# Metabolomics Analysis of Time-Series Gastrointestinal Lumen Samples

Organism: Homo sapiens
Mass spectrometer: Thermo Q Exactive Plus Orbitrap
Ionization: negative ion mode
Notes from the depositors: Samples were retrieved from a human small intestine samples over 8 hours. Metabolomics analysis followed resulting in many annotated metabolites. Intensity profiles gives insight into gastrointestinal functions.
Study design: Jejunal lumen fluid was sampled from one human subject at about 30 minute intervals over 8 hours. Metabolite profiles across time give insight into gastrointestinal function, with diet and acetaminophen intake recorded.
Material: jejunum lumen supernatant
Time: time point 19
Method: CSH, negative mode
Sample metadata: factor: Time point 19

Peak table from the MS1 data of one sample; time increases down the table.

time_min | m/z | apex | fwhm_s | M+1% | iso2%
8.37 | 224.022 | 6.3e4 | 5 | - | -
8.37 | 482.332 | 1.3e5 | 5 | - | -
8.37 | 214.065 | 1.2e5 | 5 | - | -
8.37 | 382.914 | 1.2e5 | 2 | - | -
8.37 | 292.945 | 1.1e5 | 3 | - | -
8.38 | 140.986 | 2.0e5 | 7 | - | -
8.38 | 284.267 | 1.5e5 | 7 | - | -
8.38 | 213.022 | 1.4e5 | 6 | - | -
8.38 | 316.984 | 6.7e4 | 4 | - | -
8.38 | 262.926 | 6.3e4 | 17 | - | -
8.38 | 129.054 | 6.0e4 | 13 | - | -
8.39 | 463.011 | 7.1e4 | 17 | - | -
8.40 | 137.026 | 2.3e5 | 7 | - | -
8.41 | 181.008 | 1.4e5 | 5 | - | -
8.41 | 274.971 | 5.8e4 | 9 | - | -
8.42 | 155.945 | 1.4e5 | 4 | - | -
8.42 | 188.970 | 1.4e5 | 4 | - | -
8.42 | 300.911 | 1.2e5 | 3 | - | -
8.42 | 492.361 | 2.1e5 | 4 | - | -
8.42 | 370.243 | 6.5e4 | 14 | - | -
8.43 | 483.327 | 1.4e5 | 2 | - | -
8.43 | 194.987 | 1.3e5 | 4 | - | -
8.43 | 114.935 | 1.1e5 | 3 | - | -
8.43 | 116.024 | 6.7e4 | 14 | - | -
8.43 | 297.152 | 5.7e4 | 10 | - | -
8.44 | 171.138 | 2.2e5 | 8 | - | -
8.44 | 352.928 | 6.3e4 | 6 | - | -
8.45 | 464.917 | 5.7e4 | 5 | - | -
8.46 | 270.974 | 6.3e4 | 5 | - | -
8.47 | 394.261 | 1.2e5 | 6 | - | -
8.47 | 138.018 | 6.1e4 | 10 | - | -
8.48 | 212.099 | 1.9e5 | 6 | - | -
8.48 | 470.267 | 5.8e4 | 5 | - | -
8.49 | 507.373 | 1.5e5 | 3 | - | -
8.49 | 777.591 | 1.1e5 | 6 | - | -
8.49 | 404.950 | 6.6e4 | 9 | - | -
8.49 | 445.353 | 6.3e4 | 5 | - | -
8.50 | 141.009 | 1.6e5 | 3 | - | -
8.50 | 213.136 | 1.4e5 | 11 | - | -
8.50 | 211.226 | 2.2e5 | 2 | - | -
8.50 | 404.896 | 1.3e5 | 6 | - | -
8.50 | 300.009 | 1.1e5 | 6 | - | -
8.50 | 215.081 | 1.1e5 | 2 | - | -
8.50 | 154.995 | 6.6e4 | 11 | - | -
8.51 | 508.935 | 6.9e4 | 2 | - | -
8.52 | 139.005 | 3.9e5 | 23 | - | -
8.52 | 325.183 | 1.8e5 | 3 | - | -
8.53 | 344.929 | 1.9e5 | 7 | - | -
8.53 | 140.984 | 2.2e5 | 12 | - | -
8.53 | 344.134 | 1.7e5 | 3 | - | -
8.53 | 332.995 | 6.4e4 | 4 | - | -
8.54 | 316.103 | 1.8e5 | 3 | - | -
8.54 | 256.082 | 1.3e5 | 13 | - | -
8.54 | 213.014 | 6.7e4 | 15 | - | -
8.54 | 352.977 | 6.6e4 | 12 | - | -
8.55 | 220.019 | 7.1e4 | 24 | - | -
8.55 | 239.095 | 6.9e4 | 17 | - | -
8.56 | 212.099 | 1.7e5 | 4 | - | -
8.56 | 262.926 | 1.2e5 | 3 | - | -
8.57 | 135.034 | 2.5e5 | 4 | - | -
8.57 | 212.104 | 1.5e5 | 10 | - | -
8.57 | 469.210 | 6.6e4 | 6 | - | -
8.58 | 137.026 | 2.6e5 | 2 | - | -
8.58 | 215.081 | 8.5e4 | 4 | - | -
8.58 | 373.046 | 6.5e4 | 3 | - | -
8.58 | 297.997 | 6.2e4 | 7 | - | -
8.58 | 218.962 | 6.0e4 | 5 | - | -
8.58 | 470.267 | 5.9e4 | 4 | - | -
8.59 | 219.006 | 6.0e4 | 9 | - | -
8.59 | 298.129 | 2.1e5 | 4 | - | -
8.59 | 383.174 | 1.2e5 | 4 | - | -
8.59 | 334.106 | 7.1e4 | 4 | - | -
8.59 | 231.978 | 5.8e4 | 3 | - | -
8.60 | 404.950 | 1.2e5 | 5 | - | -
8.60 | 447.217 | 6.4e4 | 11 | - | -
8.61 | 140.986 | 1.7e5 | 3 | - | -
8.61 | 141.048 | 1.4e5 | 11 | - | -
8.61 | 344.978 | 1.4e5 | 5 | - | -
8.61 | 316.984 | 8.4e4 | 11 | - | -
8.61 | 409.244 | 7.5e4 | 16 | - | -
8.61 | 282.251 | 7.4e4 | 13 | - | -
8.62 | 141.022 | 1.7e5 | 6 | - | -
8.63 | 212.052 | 2.3e5 | 8 | - | -
8.63 | 129.054 | 1.2e5 | 2 | - | -
8.63 | 269.248 | 7.1e4 | 4 | - | -
8.63 | 374.013 | 6.6e4 | 7 | - | -
8.63 | 274.971 | 6.1e4 | 5 | - | -
8.64 | 262.926 | 1.1e5 | 5 | - | -
8.64 | 227.201 | 9.8e4 | 25 | - | -
8.64 | 277.028 | 6.4e4 | 3 | - | -
8.65 | 212.096 | 1.9e5 | 12 | - | -
8.65 | 176.948 | 1.8e5 | 7 | - | -
8.65 | 322.893 | 5.8e4 | 3 | - | -
8.65 | 352.977 | 6.5e4 | 2 | - | -
8.66 | 370.243 | 1.2e5 | 2 | - | -
8.66 | 464.917 | 6.3e4 | 2 | - | -
8.67 | 215.081 | 1.2e5 | 5 | - | -
8.67 | 316.977 | 6.4e4 | 4 | - | -
8.67 | 156.996 | 5.7e4 | 3 | - | -
8.68 | 483.327 | 1.3e5 | 6 | - | -
